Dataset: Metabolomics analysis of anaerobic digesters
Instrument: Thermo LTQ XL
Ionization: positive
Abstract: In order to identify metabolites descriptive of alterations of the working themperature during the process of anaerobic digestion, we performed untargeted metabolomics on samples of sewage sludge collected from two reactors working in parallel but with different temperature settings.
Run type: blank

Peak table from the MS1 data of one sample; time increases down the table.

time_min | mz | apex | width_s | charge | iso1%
21.68 | 140.001 | 1.1e5 | 40 | - | -
21.68 | 117.113 | 1.1e4 | 31 | - | -
21.70 | 60.057 | 7.3e3 | 19 | - | -
21.70 | 56.049 | 7.0e3 | 11 | - | -
21.73 | 325.073 | 2.8e4 | 10 | - | -
21.73 | 164.079 | 2.2e4 | 4 | - | -
21.73 | 146.094 | 1.9e4 | 4 | - | -
21.73 | 81.987 | 1.9e4 | 6 | - | -
21.73 | 326.067 | 1.9e4 | 39 | - | -
21.73 | 77.071 | 1.0e4 | 14 | - | -
21.73 | 447.641 | 7.9e3 | 18 | - | -
21.74 | 150.094 | 2.3e4 | 69 | - | -
21.74 | 166.116 | 1.1e4 | 26 | - | -
21.74 | 267.172 | 9.4e3 | 22 | - | -
21.74 | 130.058 | 8.9e3 | 18 | - | -
21.77 | 502.372 | 5.9e3 | 15 | - | -
21.79 | 286.099 | 9.1e3 | 14 | - | -
21.79 | 222.152 | 5.6e3 | 8 | - | -
21.80 | 81.987 | 1.8e4 | 5 | - | -
21.80 | 112.895 | 1.7e4 | 17 | - | -
21.80 | 77.004 | 9.3e3 | 9 | - | -
21.80 | 345.170 | 8.4e3 | 6 | - | -
21.80 | 247.209 | 6.9e3 | 19 | - | -
21.80 | 158.986 | 6.1e3 | 10 | - | -
21.82 | 286.106 | 2.5e4 | 15 | - | -
21.82 | 286.120 | 2.4e4 | 13 | - | -
21.82 | 206.120 | 6.2e3 | 11 | - | -
21.83 | 325.072 | 2.4e4 | 7 | - | -
21.83 | 164.093 | 1.4e4 | 41 | - | -
21.83 | 164.088 | 9.5e3 | 27 | - | -
21.83 | 204.995 | 7.4e3 | 14 | - | -
21.85 | 164.079 | 2.1e4 | 6 | - | -
21.85 | 124.095 | 1.4e4 | 43 | - | -
21.85 | 164.082 | 7.3e3 | 10 | - | -
21.86 | 166.106 | 3.0e5 | 18 | - | -
21.86 | 176.139 | 1.7e4 | 41 | - | -
21.86 | 267.172 | 8.9e3 | 15 | - | -
21.86 | 163.623 | 5.8e3 | 22 | - | -
21.89 | 199.188 | 6.2e3 | 6 | - | -
21.92 | 81.988 | 1.6e4 | 5 | - | -
